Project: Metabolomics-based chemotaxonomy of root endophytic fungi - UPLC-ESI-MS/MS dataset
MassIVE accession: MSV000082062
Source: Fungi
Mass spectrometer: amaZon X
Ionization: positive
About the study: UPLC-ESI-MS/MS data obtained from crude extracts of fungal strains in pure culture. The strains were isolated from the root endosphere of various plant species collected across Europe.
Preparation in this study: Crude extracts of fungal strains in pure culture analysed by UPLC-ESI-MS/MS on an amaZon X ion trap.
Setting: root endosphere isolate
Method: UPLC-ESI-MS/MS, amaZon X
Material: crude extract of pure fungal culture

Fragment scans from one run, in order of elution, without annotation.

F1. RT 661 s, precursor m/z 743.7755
Ion m/z,I(rel)
741.448,132
726.389,511
725.353,999
724.437,354
723.333,206
707.380,353
689.185,136
679.245,102
603.462,161
557.211,143
556.959,209
539.201,224
523.336,632
522.049,142
505.063,103
371.245,97
371.111,635
356.305,133
355.192,239
353.240,102
353.062,180
337.219,419

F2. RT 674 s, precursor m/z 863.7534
Ion m/z,I(rel)
845.416,418
845.068,128
684.420,116
683.393,744
683.080,353
682.235,140
665.331,295
660.316,576
659.255,999
658.751,172
642.307,122
641.308,267
523.357,103
505.270,129
497.326,316
481.242,107
479.208,97
355.145,124
354.902,127
337.183,293
313.096,326
295.126,420

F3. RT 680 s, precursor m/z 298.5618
Ion m/z,I(rel)
281.270,81
280.020,729
279.178,100
268.338,219
243.174,57
215.116,185
199.051,58
180.000,999
171.052,204
158.204,43
155.115,105

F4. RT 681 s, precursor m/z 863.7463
Ion m/z,I(rel)
846.446,104
845.508,119
845.170,215
844.529,132
843.420,343
776.386,119
683.372,526
683.062,214
682.529,96
682.234,125
681.413,122
665.324,99
660.374,129
659.313,999
641.310,318
633.272,167
523.359,128
497.240,242
488.181,99
337.226,98
313.137,106
295.087,181

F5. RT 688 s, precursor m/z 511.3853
Ion m/z,I(rel)
501.159,755
496.163,241
495.327,999
495.096,404
494.407,317
494.060,481
493.229,543
492.767,382
492.294,411
491.396,247
468.260,350
467.216,526
465.285,393
433.241,284
427.287,252
423.220,265
378.324,263
371.302,330
327.180,931
301.047,261
187.046,350
167.054,240

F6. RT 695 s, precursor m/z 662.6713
Ion m/z,I(rel)
551.302,31
550.208,184
549.235,995
467.296,27
451.237,21
450.190,93
449.162,280
355.087,22
354.133,89
338.073,28
337.127,204
336.134,999
236.051,21
218.090,159

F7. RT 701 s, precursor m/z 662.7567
Ion m/z,I(rel)
646.335,32
630.803,33
626.726,31
607.389,65
552.235,33
551.311,107
550.279,300
549.243,996
543.344,51
495.188,83
491.085,35
481.209,97
467.244,45
457.116,32
450.167,84
449.211,255
354.118,86
338.173,78
337.168,165
336.127,999
236.127,59
218.101,111

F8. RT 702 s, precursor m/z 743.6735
Ion m/z,I(rel)
726.333,490
725.426,999
707.447,130
687.324,99
657.522,153
566.296,150
565.280,492
564.915,111
540.304,101
524.337,188
523.279,418
515.380,121
505.180,107
497.246,132
397.279,165
371.177,185
352.797,135
337.115,488
336.721,210
329.091,251
230.079,126
229.043,599

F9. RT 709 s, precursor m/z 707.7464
Ion m/z,I(rel)
697.713,104
690.437,91
689.393,103
684.178,70
635.320,115
626.260,78
621.713,74
579.375,95
559.241,84
521.347,140
520.254,292
519.381,124
519.275,999
479.163,65
438.253,172
437.188,514
367.116,84
295.165,71
294.182,77
293.188,706
287.053,74
211.049,225

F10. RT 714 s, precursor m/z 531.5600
Ion m/z,I(rel)
515.241,397
514.093,668
513.148,715
511.086,520
501.210,627
499.303,392
489.241,494
487.302,326
485.119,415
475.178,865
453.777,411
451.085,437
443.220,512
391.084,553
369.246,459
368.928,561
349.146,781
327.991,646
194.959,489
176.959,538
175.902,999
154.991,631

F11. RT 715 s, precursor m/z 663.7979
Ion m/z,I(rel)
654.290,117
647.330,198
645.327,152
644.087,210
637.135,82
636.102,210
626.022,76
609.140,95
607.331,341
601.179,75
582.723,72
551.262,222
550.246,125
549.240,999
548.710,81
543.320,173
481.104,103
449.190,186
354.133,80
337.140,149
336.131,553
218.091,102

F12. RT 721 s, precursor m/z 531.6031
Ion m/z,I(rel)
519.959,554
515.163,505
514.293,555
513.156,647
512.363,518
497.255,518
496.171,308
485.214,450
472.236,335
469.555,324
459.087,330
451.161,346
435.289,364
426.234,345
419.210,450
397.318,315
369.309,597
360.303,318
349.164,999
345.004,514
235.984,357
233.155,363

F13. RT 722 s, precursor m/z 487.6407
Ion m/z,I(rel)
482.961,229
471.248,817
470.836,239
470.309,846
469.344,999
468.501,386
465.204,326
464.867,231
452.276,293
443.155,330
442.190,447
440.366,236
425.023,344
423.245,287
421.678,236
401.194,273
333.145,242
328.128,405
305.088,540
302.072,230
230.091,592
176.927,290

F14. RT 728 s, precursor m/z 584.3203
Ion m/z,I(rel)
552.202,23
504.713,96
504.187,338
503.697,444
503.248,999
502.803,157
502.324,513
501.867,108
501.324,46
494.763,26
494.195,43
411.180,49
410.678,64
410.195,128
401.728,35
187.082,27

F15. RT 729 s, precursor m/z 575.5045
Ion m/z,I(rel)
566.230,229
545.254,291
544.768,478
544.269,999
543.738,169
543.229,239
494.759,268
494.236,386
493.207,163
483.179,164
482.692,621
482.192,944
481.189,219
473.208,164
452.236,223
413.401,234
401.671,166
401.201,235
389.149,731
380.141,148
296.101,421
287.092,169

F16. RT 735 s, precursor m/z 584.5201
Ion m/z,I(rel)
566.420,33
565.362,20
564.392,55
551.708,26
504.175,317
503.702,491
503.216,999
502.747,211
502.282,491
501.820,116
501.266,59
494.224,40
493.176,36
484.187,21
411.176,59
410.662,55
410.183,71
402.138,21
371.231,73
187.120,32
169.020,23

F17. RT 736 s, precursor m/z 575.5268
Ion m/z,I(rel)
558.411,219
557.481,485
556.511,607
544.723,771
544.222,999
543.790,263
531.206,260
494.737,284
494.212,488
493.254,225
482.204,576
474.149,220
473.122,303
455.326,260
401.678,255
401.209,292
392.113,326
389.659,434
389.140,803
388.158,459
296.118,856
287.005,419

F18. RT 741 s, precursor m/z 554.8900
Ion m/z,I(rel)
544.178,78
539.247,54
538.377,999
535.358,36
521.373,50
511.255,37
473.257,46
472.269,43
460.724,111
460.176,245
451.162,73
427.141,35
420.125,31
419.115,129
380.209,34
379.161,49
367.121,139
287.166,38
274.067,116
273.044,39
272.074,66
255.099,46

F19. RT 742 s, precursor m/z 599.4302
Ion m/z,I(rel)
583.323,32
583.106,55
582.819,68
582.424,999
581.292,63
580.344,70
579.338,48
564.429,496
564.135,86
555.273,68
537.262,57
511.225,33
484.148,43
467.178,33
463.214,56
462.212,115
461.179,273
460.870,34
444.263,32
409.094,38
311.269,104
301.121,31

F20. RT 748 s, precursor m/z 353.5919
Ion m/z,I(rel)
351.740,138
348.898,153
336.194,621
335.336,272
334.126,999
326.178,152
323.771,196
321.147,340
316.147,347
308.334,138
301.370,164
285.280,216
285.010,351
255.928,139
232.146,273
223.085,250
216.958,140
215.897,196
214.973,510
194.178,288
173.115,225
172.151,653

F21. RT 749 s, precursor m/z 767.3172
Ion m/z,I(rel)
765.455,241
749.328,275
748.327,364
747.384,880
732.306,340
731.261,791
729.251,263
713.324,574
652.331,384
651.356,998
600.262,243
599.322,942
598.441,247
597.304,999
564.283,313
563.297,925
483.201,301
437.055,226
413.212,220
411.229,246
401.082,391
395.178,342

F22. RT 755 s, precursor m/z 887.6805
Ion m/z,I(rel)
870.616,95
869.591,367
869.322,999
868.394,90
851.570,214
851.371,379
833.493,94
833.212,93
757.637,77
709.350,332
691.390,166
683.444,720
665.404,89
665.144,149
523.290,496
522.785,106
515.218,143
505.284,207
497.250,163
355.136,284
337.130,372
329.224,122

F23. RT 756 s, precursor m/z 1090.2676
Ion m/z,I(rel)
1028.708,64
1027.649,106
930.505,78
929.520,151
928.526,53
927.628,145
905.485,53
904.540,270
903.540,608
749.519,48
743.446,75
718.395,208
717.384,794
582.326,50
581.351,144
557.320,94
533.236,48
532.239,220
531.230,999
395.206,78
371.168,165
369.218,68

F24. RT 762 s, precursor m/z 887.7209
Ion m/z,I(rel)
869.482,999
868.822,179
868.424,133
867.778,142
867.508,250
851.389,878
850.712,126
758.705,185
757.620,487
756.579,219
709.424,279
709.120,151
691.385,119
683.309,460
665.342,123
523.292,728
515.263,228
505.365,179
497.190,202
355.186,238
354.730,184
337.185,541

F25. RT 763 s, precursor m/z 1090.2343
Ion m/z,I(rel)
1088.699,94
1087.733,125
1071.687,65
1028.566,61
1027.642,73
929.568,175
928.667,65
927.607,123
919.443,66
905.492,77
904.490,207
903.511,607
741.462,75
718.347,294
717.371,838
582.302,77
581.297,138
557.292,119
532.203,301
531.231,999
371.160,229
369.255,64

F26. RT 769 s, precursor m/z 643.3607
Ion m/z,I(rel)
626.357,487
625.358,999
624.240,211
600.200,379
599.277,271
581.308,197
571.616,175
555.268,312
538.255,190
537.323,181
537.088,247
530.346,191
529.312,525
514.350,190
511.364,236
510.345,171
500.220,172
457.099,439
456.787,177
456.394,157
455.534,196
229.079,232

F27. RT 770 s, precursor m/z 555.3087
Ion m/z,I(rel)
539.209,122
538.336,188
538.114,202
537.285,999
536.647,138
536.236,108
535.807,94
535.316,154
532.213,92
523.182,83
520.377,180
512.240,190
511.212,352
509.405,130
493.138,118
449.299,131
373.146,106
371.078,616
367.080,149
355.060,92
327.193,293
319.118,84

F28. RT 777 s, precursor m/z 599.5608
Ion m/z,I(rel)
583.266,152
582.374,301
581.321,999
580.380,120
579.139,59
556.282,132
555.200,281
517.321,63
512.359,58
511.120,69
493.151,84
486.273,104
485.329,361
449.237,79
427.226,81
426.237,67
415.239,54
393.191,55
371.167,340
286.085,68
284.951,54
283.168,54

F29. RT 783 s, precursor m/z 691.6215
Ion m/z,I(rel)
689.306,950
674.811,183
673.339,164
672.514,207
666.167,184
655.340,176
649.397,188
648.507,166
577.305,340
563.358,162
563.214,593
551.483,293
550.537,316
549.599,294
549.425,999
544.054,165
519.148,163
481.349,217
464.368,225
393.147,170
391.399,171
350.143,205

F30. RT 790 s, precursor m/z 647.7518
Ion m/z,I(rel)
646.194,152
635.647,78
629.954,92
629.352,112
628.593,122
628.262,98
621.272,76
613.418,63
613.146,71
612.459,457
611.385,999
606.263,81
549.283,112
546.375,75
535.205,71
527.298,140
465.060,57
464.241,62
441.340,69
413.089,94
393.162,73
257.133,58

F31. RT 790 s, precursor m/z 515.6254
Ion m/z,I(rel)
506.789,821
496.513,581
496.178,371
481.147,516
472.068,785
471.522,344
469.336,436
468.241,242
453.085,300
451.241,332
431.272,779
428.803,870
410.022,392
396.428,421
389.022,453
361.272,287
326.840,990
312.149,478
306.022,999
252.991,394
251.085,429
246.022,409

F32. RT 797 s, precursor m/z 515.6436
Ion m/z,I(rel)
499.199,316
497.352,265
496.391,999
482.355,319
479.316,992
471.217,306
469.347,503
459.157,303
443.338,260
434.238,263
431.120,275
430.241,480
413.982,250
399.272,320
349.000,525
341.197,500
335.084,391
329.068,262
327.142,266
323.085,325
262.056,378
225.116,284

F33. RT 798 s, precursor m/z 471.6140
Ion m/z,I(rel)
469.161,167
468.249,169
467.217,999
453.257,476
452.361,325
451.245,215
435.039,120
430.404,121
427.364,167
426.311,109
411.205,168
410.203,201
385.159,227
383.203,461
344.291,202
327.114,116
313.295,126
305.100,160
302.155,136
283.039,108
213.049,385
157.131,156

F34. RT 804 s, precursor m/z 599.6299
Ion m/z,I(rel)
583.371,224
582.329,183
581.307,999
574.867,153
558.267,289
557.178,235
556.231,264
555.210,669
554.938,123
537.196,294
527.430,193
527.231,137
511.248,155
492.393,181
485.291,304
473.139,172
467.152,146
371.239,177
361.146,138
353.336,156
285.098,466
245.241,123

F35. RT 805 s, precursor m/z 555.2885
Ion m/z,I(rel)
539.240,999
538.383,270
537.401,405
536.937,84
536.249,232
535.343,143
535.083,92
511.191,335
493.328,110
483.186,147
468.244,101
467.241,211
449.200,107
441.240,112
379.274,114
371.244,121
319.044,167
311.128,77
301.007,106
287.090,95
283.030,73
255.054,108

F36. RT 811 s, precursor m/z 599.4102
Ion m/z,I(rel)
597.194,207
583.404,238
581.324,848
580.516,297
580.218,374
557.242,339
556.195,291
555.221,999
551.148,210
537.223,374
511.265,388
493.168,324
485.325,329
470.741,205
467.160,204
426.383,355
423.206,300
415.313,269
341.013,258
312.366,198
285.049,970
280.179,207

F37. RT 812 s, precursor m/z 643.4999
Ion m/z,I(rel)
641.267,223
639.403,197
627.168,186
626.266,390
625.309,959
624.262,319
623.381,363
609.433,297
600.213,170
599.293,999
596.120,205
581.175,241
556.336,192
556.114,185
537.045,178
529.268,694
484.291,181
481.273,175
467.234,212
463.236,410
367.042,174
284.724,213

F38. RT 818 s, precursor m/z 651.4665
Ion m/z,I(rel)
649.362,77
633.174,73
616.365,49
615.479,118
588.263,61
507.456,51
506.294,192
505.292,999
491.275,139
477.406,51
477.165,66
473.160,71
472.026,71
465.207,66
464.217,165
463.291,508
397.177,53
395.088,495
393.796,73
393.196,54
227.114,120
210.991,69

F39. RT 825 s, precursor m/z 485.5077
Ion m/z,I(rel)
470.147,349
468.338,600
467.398,256
466.520,861
456.303,368
443.022,257
441.267,389
440.923,281
438.716,280
438.327,273
436.093,738
405.178,377
399.147,279
387.209,562
372.148,333
367.036,357
330.022,303
329.147,999
299.241,497
284.147,376
227.168,651
148.084,272

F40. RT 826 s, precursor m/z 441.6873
Ion m/z,I(rel)
424.318,733
423.277,937
422.250,539
397.366,277
381.390,353
380.260,427
287.116,981
285.188,285
247.192,250
235.173,597
233.188,242
233.027,457
215.170,352
213.121,454
191.127,441
189.069,520
187.072,273
177.095,722
159.158,999
149.073,422
135.146,264
128.022,267

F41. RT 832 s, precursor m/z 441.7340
Ion m/z,I(rel)
431.790,213
424.410,455
423.333,999
423.060,236
422.271,343
405.377,379
381.307,166
379.395,219
370.341,156
368.395,318
357.107,194
333.241,156
315.107,216
301.130,174
288.206,175
260.992,165
239.022,159
185.153,159
179.098,203
173.188,169
159.025,146
135.113,166

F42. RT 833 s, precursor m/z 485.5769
Ion m/z,I(rel)
469.256,282
468.230,340
467.200,999
466.518,455
448.259,241
441.244,541
440.239,381
439.114,434
425.301,303
399.123,394
394.389,238
367.218,330
344.098,238
315.096,351
305.114,398
284.169,286
283.232,693
256.173,796
255.176,989
228.254,591
227.186,693
171.099,326

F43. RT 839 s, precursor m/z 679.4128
Ion m/z,I(rel)
677.413,51
671.557,33
662.376,54
637.367,33
633.047,39
563.323,38
537.357,49
507.325,62
506.293,324
505.323,999
492.305,113
491.312,709
456.428,36
424.216,50
423.159,485
421.123,64
357.053,33
279.124,47
249.080,172
227.017,100
213.124,39
211.060,60

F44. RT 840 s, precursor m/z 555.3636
Ion m/z,I(rel)
539.395,544
538.599,440
538.383,999
536.936,284
536.317,728
511.092,520
510.294,290
509.346,276
503.236,269
496.681,281
494.378,380
493.067,271
479.540,284
467.272,256
423.150,417
371.085,527
357.235,263
313.190,439
305.245,322
243.081,275
222.064,312
197.024,268

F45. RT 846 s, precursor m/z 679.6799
Ion m/z,I(rel)
662.235,133
660.347,310
645.245,112
643.014,130
642.092,266
633.232,103
593.057,123
565.242,109
523.283,95
511.189,212
507.136,127
506.354,227
505.327,897
492.240,388
491.328,999
465.308,85
424.355,134
423.125,642
422.076,128
409.161,107
248.994,90
208.981,100

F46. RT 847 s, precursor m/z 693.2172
Ion m/z,I(rel)
688.330,51
687.327,35
506.282,245
505.305,999
503.350,22
483.394,31
438.166,67
437.179,389
435.182,22
249.086,98
227.076,99
211.110,99

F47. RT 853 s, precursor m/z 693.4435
Ion m/z,I(rel)
691.445,33
663.585,27
564.146,21
506.300,270
505.329,999
438.218,73
437.180,371
391.178,24
249.065,124
227.085,76
211.065,90

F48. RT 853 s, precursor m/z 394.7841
Ion m/z,I(rel)
377.293,101
349.287,105
311.126,49
307.146,45
293.132,45
281.124,111
272.165,51
271.147,276
270.118,999
269.094,242
266.107,77
265.137,127
256.154,54
255.138,118
251.145,140
239.101,53
225.122,41
223.108,43
211.106,57
201.032,109
199.107,93
183.041,52

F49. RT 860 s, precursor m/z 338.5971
Ion m/z,I(rel)
322.257,182
321.270,966
304.284,149
303.284,999
282.238,53
261.237,51
254.295,86
251.202,50
247.234,55
240.171,82
233.290,69
226.154,66
223.192,70
191.142,67
177.063,73
163.096,164
149.081,59
139.083,50
137.033,51
135.091,120
125.158,87
123.145,49

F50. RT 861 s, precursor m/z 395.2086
Ion m/z,I(rel)
377.253,487
375.294,174
349.234,210
311.200,148
308.124,110
293.135,121
281.138,208
279.137,89
271.130,531
270.131,999
269.307,91
269.024,156
268.185,117
265.134,134
256.109,84
255.135,102
251.198,102
239.152,122
225.113,150
215.127,94
213.093,145
211.151,108

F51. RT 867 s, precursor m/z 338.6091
Ion m/z,I(rel)
322.277,171
321.293,999
320.229,47
304.329,189
303.292,809
296.218,45
279.148,54
268.227,72
265.255,62
254.223,51
247.171,132
233.240,95
221.835,46
219.195,48
212.213,45
191.165,67
177.091,55
163.087,73
153.156,47
149.061,99
135.073,68
109.043,60

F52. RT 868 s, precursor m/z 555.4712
Ion m/z,I(rel)
551.321,394
539.327,455
538.306,811
537.436,653
537.222,530
535.370,688
527.414,402
519.393,333
512.221,501
511.253,999
509.251,394
493.267,573
471.888,402
467.200,315
425.116,468
389.115,293
385.702,477
379.208,331
371.138,365
327.183,439
313.156,662
305.086,293

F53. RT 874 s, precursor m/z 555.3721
Ion m/z,I(rel)
539.385,435
538.475,313
538.195,655
537.499,419
536.753,531
536.304,319
535.522,441
512.877,327
511.421,734
511.158,647
493.208,460
449.115,439
427.298,466
425.267,337
416.419,384
394.266,385
327.202,412
313.127,999
299.111,382
297.252,415
283.167,386
272.115,352

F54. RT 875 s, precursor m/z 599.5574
Ion m/z,I(rel)
595.244,145
583.301,139
583.091,143
581.525,150
581.178,340
555.227,859
553.247,208
545.022,145
537.186,156
493.193,180
475.139,169
467.158,198
449.151,178
433.244,415
432.314,999
415.262,225
371.198,449
343.154,161
319.161,146
293.080,142
291.137,188
259.132,171

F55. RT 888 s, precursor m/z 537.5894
Ion m/z,I(rel)
519.226,25
491.315,89
479.304,34
453.150,23
427.358,29
381.230,26
371.077,49
369.697,22
367.114,42
331.197,26
323.086,26
309.221,22
281.147,25
256.163,114
255.129,999
213.197,90
198.091,35
197.098,156

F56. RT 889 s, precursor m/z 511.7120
Ion m/z,I(rel)
495.345,230
494.415,263
493.254,303
469.372,148
468.334,184
467.215,620
466.461,114
465.243,153
449.266,135
408.243,123
379.081,137
371.130,256
369.674,135
343.089,316
328.147,118
327.160,309
284.240,342
283.169,999
257.174,144
256.159,759
255.125,563
228.083,131

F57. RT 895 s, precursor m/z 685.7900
Ion m/z,I(rel)
683.437,513
683.056,252
681.278,328
669.261,193
666.183,198
655.026,186
649.459,273
643.241,289
641.332,738
640.376,999
615.284,313
612.459,171
601.305,251
599.249,334
597.270,182
525.464,233
515.303,215
429.243,270
414.897,183
391.241,275
330.899,200
289.272,284

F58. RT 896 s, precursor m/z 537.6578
Ion m/z,I(rel)
521.293,39
518.861,34
497.290,274
493.288,68
491.469,77
479.428,44
477.319,32
453.149,33
425.157,39
399.030,42
371.081,66
369.722,104
367.049,56
311.178,35
282.178,33
280.986,42
271.089,32
256.109,95
255.101,999
213.070,157
197.095,78
195.028,32

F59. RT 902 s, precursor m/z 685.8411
Ion m/z,I(rel)
668.272,200
666.651,186
666.439,156
652.428,146
642.272,174
641.328,328
640.333,604
639.902,188
626.437,229
603.959,129
599.294,999
519.272,171
517.241,135
515.219,155
513.387,147
481.209,217
475.147,223
469.399,153
448.025,165
441.178,130
429.118,211
388.929,170

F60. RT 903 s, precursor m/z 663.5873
Ion m/z,I(rel)
608.288,338
607.286,999
553.317,30
552.269,349
551.274,805
550.207,29
549.323,128
497.236,52
496.218,159
495.244,292
449.163,22
336.137,110
